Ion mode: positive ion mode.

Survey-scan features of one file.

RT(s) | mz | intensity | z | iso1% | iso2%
159 | 142.972 | 1.9e1 | - | - | -
159 | 143.960 | 1.2e1 | - | - | -
160 | 112.976 | 7.1e0 | - | - | -
160 | 107.072 | 5.1e0 | - | - | -
161 | 117.941 | 6.1e0 | - | - | -
162 | 201.007 | 1.7e1 | - | - | -
162 | 319.038 | 1.2e1 | - | - | -
163 | 185.994 | 1.8e1 | - | - | -
163 | 102.014 | 5.1e0 | - | - | -
164 | 173.132 | 9.1e0 | - | - | -
164 | 110.023 | 1.1e1 | - | - | -
164 | 286.181 | 8.1e0 | - | - | -
165 | 111.987 | 1.3e1 | - | - | -
166 | 245.004 | 8.1e0 | - | - | -
167 | 182.990 | 1.7e1 | - | - | -
168 | 112.016 | 1.1e1 | - | - | -
168 | 117.962 | 6.1e0 | - | - | -
169 | 143.967 | 1.2e1 | - | - | -
169 | 156.969 | 9.1e0 | - | - | -
169 | 258.903 | 6.1e0 | - | - | -
173 | 111.991 | 1.3e1 | - | - | -
173 | 171.998 | 7.1e0 | - | - | -
173 | 202.007 | 5.1e0 | - | - | -
174 | 111.022 | 2.7e1 | - | - | -
174 | 201.013 | 2.2e1 | - | - | -
175 | 360.220 | 1.6e1 | - | - | -
175 | 112.966 | 1.2e1 | - | - | -
176 | 115.970 | 1.4e1 | - | - | -
176 | 319.142 | 3.4e1 | - | - | -
176 | 182.986 | 1.9e1 | - | - | -
176 | 108.969 | 5.1e0 | - | - | -
177 | 243.138 | 1.5e1 | - | - | -
177 | 135.105 | 1.3e1 | - | - | -
177 | 145.936 | 1.1e1 | - | - | -
177 | 111.991 | 1.1e1 | - | - | -
177 | 168.068 | 6.6e0 | - | - | -
177 | 129.957 | 5.1e0 | - | - | -
178 | 156.975 | 7.1e0 | - | - | -
178 | 304.888 | 5.1e0 | - | - | -
178 | 153.006 | 5.1e0 | - | - | -
178 | 193.931 | 6.1e0 | - | - | -
179 | 111.022 | 2.8e1 | - | - | -
181 | 130.973 | 4.5e1 | - | - | -
181 | 201.017 | 2.2e1 | - | - | -
181 | 100.513 | 1.0e1 | - | - | -
181 | 143.960 | 9.6e0 | - | - | -
182 | 130.969 | 2.9e1 | - | - | -
182 | 142.965 | 1.1e1 | - | - | -
183 | 298.108 | 3.4e1 | - | - | -
183 | 111.025 | 3.0e1 | - | - | -
183 | 115.973 | 1.1e1 | - | - | -
183 | 206.044 | 1.1e1 | - | - | -
183 | 169.979 | 1.0e1 | - | - | -
183 | 107.076 | 8.1e0 | - | - | -
184 | 182.987 | 2.5e1 | - | - | -
184 | 145.930 | 1.1e1 | - | - | -
184 | 363.136 | 6.1e0 | - | - | -
184 | 112.021 | 1.4e1 | - | - | -
185 | 155.006 | 4.1e1 | - | - | -
185 | 111.021 | 3.1e1 | - | - | -
185 | 111.989 | 1.5e1 | - | - | -
185 | 139.971 | 1.3e1 | - | - | -
185 | 241.892 | 9.4e0 | - | - | -
185 | 117.965 | 7.1e0 | - | - | -
186 | 231.176 | 2.9e1 | - | - | -
186 | 140.993 | 7.1e0 | - | - | -
187 | 112.017 | 1.2e1 | - | - | -
187 | 115.968 | 1.1e1 | - | - | -
187 | 229.160 | 2.9e1 | - | - | -
187 | 201.020 | 2.7e1 | - | - | -
187 | 117.934 | 6.0e0 | - | - | -
188 | 128.956 | 4.5e1 | - | - | -
188 | 111.982 | 1.6e1 | - | - | -
188 | 157.083 | 7.1e0 | - | - | -
189 | 130.971 | 4.1e1 | - | - | -
189 | 186.960 | 3.3e1 | - | - | -
189 | 140.963 | 6.1e0 | - | - | -
190 | 155.004 | 4.4e1 | - | - | -
190 | 156.996 | 5.1e0 | - | - | -
191 | 117.962 | 1.1e1 | - | - | -
191 | 236.948 | 6.1e0 | - | - | -
192 | 159.968 | 1.1e1 | - | - | -
192 | 130.067 | 9.3e0 | - | - | -
192 | 112.023 | 1.2e1 | - | - | -
193 | 165.060 | 6.1e0 | - | - | -
193 | 140.950 | 5.1e0 | - | - | -
193 | 406.137 | 2.4e1 | - | - | -
193 | 131.976 | 5.1e0 | - | - | -
194 | 483.052 | 3.5e1 | - | - | -
194 | 102.096 | 2.1e1 | - | - | -
194 | 307.176 | 3.6e1 | - | - | -
194 | 249.082 | 1.4e1 | - | - | -
194 | 111.986 | 1.2e1 | - | - | -
194 | 149.956 | 6.1e0 | - | - | -
195 | 155.004 | 3.5e1 | - | - | -
195 | 137.966 | 5.1e0 | - | - | -
196 | 185.986 | 1.8e1 | - | - | -
196 | 111.978 | 1.2e1 | - | - | -
196 | 112.022 | 1.1e1 | - | - | -
197 | 156.966 | 6.1e0 | - | - | -
197 | 139.996 | 6.1e0 | - | - | -
197 | 182.984 | 2.5e1 | - | - | -
199 | 241.893 | 1.0e1 | - | - | -
200 | 143.967 | 1.5e1 | - | - | -
200 | 757.224 | 4.5e1 | - | - | -
200 | 155.009 | 3.4e1 | - | - | -
201 | 442.133 | 6.1e0 | - | - | -
201 | 139.968 | 9.5e0 | - | - | -
202 | 149.955 | 6.1e0 | - | - | -
202 | 145.932 | 5.1e0 | - | - | -
202 | 130.970 | 3.9e1 | - | - | -
202 | 159.973 | 8.1e0 | - | - | -
202 | 145.094 | 7.1e0 | - | - | -
203 | 100.508 | 1.0e1 | - | - | -
204 | 599.177 | 2.3e1 | - | - | -
204 | 158.006 | 1.2e1 | - | - | -
204 | 114.977 | 9.1e0 | - | - | -
204 | 241.890 | 7.7e0 | - | - | -
204 | 139.964 | 9.1e0 | - | - | -
205 | 100.514 | 7.1e0 | - | - | -
207 | 147.049 | 1.9e1 | - | - | -
207 | 259.116 | 9.9e0 | - | - | -
208 | 186.964 | 3.2e1 | - | - | -
208 | 166.093 | 5.1e0 | - | - | -
208 | 115.971 | 1.5e1 | - | - | -
208 | 142.969 | 1.4e1 | - | - | -
209 | 185.986 | 2.6e1 | - | - | -
209 | 201.014 | 2.2e1 | - | - | -
209 | 112.020 | 1.7e1 | - | - | -
209 | 197.088 | 1.2e1 | - | - | -
210 | 155.004 | 4.3e1 | - | - | -
210 | 100.510 | 1.0e1 | - | - | -
210 | 117.957 | 1.0e1 | - | - | -
211 | 611.172 | 4.6e1 | - | - | -
211 | 169.988 | 1.7e1 | - | - | -
212 | 111.982 | 1.2e1 | - | - | -
212 | 110.021 | 1.2e1 | - | - | -
212 | 171.996 | 9.1e0 | - | - | -
212 | 241.899 | 8.8e0 | - | - | -
214 | 156.996 | 6.1e0 | - | - | -
214 | 107.075 | 5.1e0 | - | - | -
215 | 112.017 | 1.3e1 | - | - | -
216 | 201.018 | 2.1e1 | - | - | -
216 | 111.987 | 1.4e1 | - | - | -
216 | 584.854 | 1.1e1 | - | - | -
216 | 130.009 | 5.1e0 | - | - | -
217 | 614.158 | 2.8e1 | - | - | -
217 | 338.559 | 2.7e1 | - | - | -
217 | 604.149 | 8.1e0 | - | - | -
218 | 159.969 | 8.6e0 | - | - | -
219 | 185.989 | 1.8e1 | - | - | -
219 | 130.165 | 1.4e1 | - | - | -
219 | 126.964 | 9.1e0 | - | - | -
219 | 102.092 | 2.7e1 | - | - | -
219 | 169.975 | 1.5e1 | - | - | -
219 | 115.969 | 9.7e0 | - | - | -
220 | 128.956 | 4.3e1 | - | - | -
220 | 295.175 | 1.6e1 | - | - | -
220 | 130.972 | 4.0e1 | - | - | -
220 | 140.961 | 6.1e0 | - | - | -
221 | 112.015 | 9.0e0 | - | - | -
222 | 102.096 | 2.4e1 | - | - | -
222 | 201.014 | 2.3e1 | - | - | -
222 | 147.051 | 1.8e1 | - | - | -
222 | 142.967 | 1.5e1 | - | - | -
222 | 142.963 | 8.2e0 | - | - | -
222 | 145.931 | 8.1e0 | - | - | -
222 | 112.972 | 7.8e0 | - | - | -
223 | 139.033 | 5.1e0 | - | - | -
223 | 182.987 | 2.0e1 | - | - | -
224 | 184.990 | 9.1e0 | - | - | -
224 | 117.967 | 9.1e0 | - | - | -
225 | 155.006 | 4.0e1 | - | - | -
225 | 112.017 | 1.5e1 | - | - | -
225 | 114.976 | 1.1e1 | - | - | -
226 | 186.961 | 2.2e1 | - | - | -
227 | 744.235 | 8.1e0 | - | - | -
228 | 597.159 | 3.2e1 | - | - | -
228 | 603.132 | 2.5e1 | - | - | -
228 | 112.970 | 9.1e0 | - | - | -
228 | 608.105 | 3.8e1 | - | - | -
229 | 318.207 | 9.1e0 | - | - | -
229 | 185.985 | 1.9e1 | - | - | -
230 | 727.213 | 4.5e1 | - | - | -
230 | 115.969 | 1.3e1 | - | - | -
231 | 110.023 | 1.4e1 | - | - | -
231 | 585.564 | 1.0e1 | - | - | -
231 | 579.137 | 4.2e1 | - | - | -
231 | 608.119 | 3.9e1 | - | - | -
231 | 338.551 | 3.4e1 | - | - | -
231 | 1162.324 | 2.6e1 | - | - | -
233 | 158.008 | 7.5e0 | - | - | -
233 | 708.083 | 1.4e1 | - | - | -
233 | 265.022 | 7.1e0 | - | - | -
234 | 442.140 | 1.8e1 | - | - | -
234 | 114.973 | 1.1e1 | - | - | -
234 | 142.976 | 8.1e0 | - | - | -
235 | 627.170 | 3.9e1 | - | - | -
235 | 159.969 | 8.1e0 | - | - | -
235 | 649.123 | 1.9e1 | - | - | -
